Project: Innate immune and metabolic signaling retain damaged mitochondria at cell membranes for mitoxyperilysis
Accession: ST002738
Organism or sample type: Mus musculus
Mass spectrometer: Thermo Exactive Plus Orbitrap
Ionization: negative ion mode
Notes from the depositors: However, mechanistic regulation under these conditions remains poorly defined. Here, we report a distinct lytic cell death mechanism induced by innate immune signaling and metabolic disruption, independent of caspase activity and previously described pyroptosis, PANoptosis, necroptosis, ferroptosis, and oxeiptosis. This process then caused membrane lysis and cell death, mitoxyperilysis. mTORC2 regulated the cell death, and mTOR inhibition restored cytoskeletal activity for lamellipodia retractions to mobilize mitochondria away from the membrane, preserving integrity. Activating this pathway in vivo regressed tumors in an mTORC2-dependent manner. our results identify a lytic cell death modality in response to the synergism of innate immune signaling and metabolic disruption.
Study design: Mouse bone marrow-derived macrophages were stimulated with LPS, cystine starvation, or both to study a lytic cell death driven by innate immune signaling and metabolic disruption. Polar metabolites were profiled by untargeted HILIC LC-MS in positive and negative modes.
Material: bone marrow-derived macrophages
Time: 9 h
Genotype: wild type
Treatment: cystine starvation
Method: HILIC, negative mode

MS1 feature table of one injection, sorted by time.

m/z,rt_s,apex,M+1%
356.2629,503,4.3e4,-
427.1830,503,3.1e4,-
136.8631,506,3.6e5,-
217.1080,506,1.1e5,-
328.2315,506,5.6e4,-
156.0489,508,2.5e5,-
127.0401,508,9.2e4,-
200.0386,508,7.0e4,-
314.2158,508,5.1e4,-
125.0245,511,4.1e5,7
300.2002,511,6.2e4,-
277.0070,511,5.9e4,-
342.2472,511,5.5e4,-
248.0344,511,4.8e4,-
261.0071,511,4.4e4,-
243.0273,511,4.3e4,-
150.0421,511,3.8e4,-
176.0387,513,1.0e5,-
286.1844,513,9.8e4,-
173.1183,513,7.2e4,-
322.1614,513,3.1e4,-
242.1761,516,1.0e5,-
163.0401,516,6.0e4,-
171.8319,516,5.3e4,-
152.9395,516,5.2e4,-
185.0456,516,3.1e4,-
319.0758,518,3.4e5,-
145.0871,518,1.5e5,-
317.0600,518,9.3e4,14
300.0393,521,1.9e5,-
241.0304,521,1.0e5,-
272.1687,521,6.9e4,-
162.8390,521,4.6e4,-
279.0039,521,4.0e4,-
202.1085,521,3.6e4,-
231.0807,523,6.8e4,-
336.0518,523,6.0e4,-
333.0566,523,5.6e4,-
740.5025,523,4.6e4,46
294.1298,523,4.6e4,-
227.0130,523,3.6e4,-
258.1531,526,2.6e5,-
301.1655,526,1.5e5,15
206.0821,526,9.2e4,-
325.1293,526,6.2e4,-
137.9866,526,5.2e4,-
327.0672,526,4.6e4,-
87.9725,526,3.7e4,-
712.4718,526,3.5e4,48
716.5265,526,3.2e4,52
449.1736,531,3.5e5,29
72.9428,531,1.3e5,-
140.9758,531,4.2e4,-
136.8631,533,7.4e5,-
199.8050,533,6.4e5,-
78.9186,533,4.1e5,-
80.9166,533,3.9e5,-
219.8552,533,1.9e5,-
70.9457,533,1.9e5,-
221.8523,533,1.7e5,-
201.8020,533,8.2e4,-
225.9335,533,6.4e4,-
201.8892,533,6.3e4,-
844.6488,533,5.6e4,65
223.8493,533,4.6e4,-
160.8419,533,4.5e4,-
766.5199,533,3.3e4,-
406.1985,536,6.5e5,18
442.1751,536,4.2e5,20
410.1523,536,2.3e5,-
374.1755,536,2.1e5,-
238.0308,536,1.5e5,-
220.0648,536,9.7e4,-
237.0914,536,7.3e4,-
245.1027,536,6.0e4,-
372.2140,536,5.5e4,-
197.0818,536,4.3e4,-
280.1141,536,3.9e4,-
124.9913,536,3.8e4,-
153.0922,536,3.1e4,-
165.0558,538,8.3e5,5
125.9001,538,7.9e5,-
117.9288,538,5.5e5,-
158.0823,538,5.1e5,-
244.1375,538,2.9e5,12
228.0432,538,2.6e5,-
99.0451,538,8.4e4,-
88.0039,538,8.2e4,-
230.0401,538,7.0e4,-
818.6315,538,6.7e4,65
215.0328,538,5.9e4,-
288.0722,538,5.7e4,-
147.0452,538,5.4e4,-
71.0498,538,4.6e4,-
161.9136,538,4.5e4,-
141.0178,538,3.4e4,-
284.0554,538,3.2e4,-
160.0615,538,3.1e4,-
131.0715,540,6.2e5,4
73.0292,540,3.4e5,-
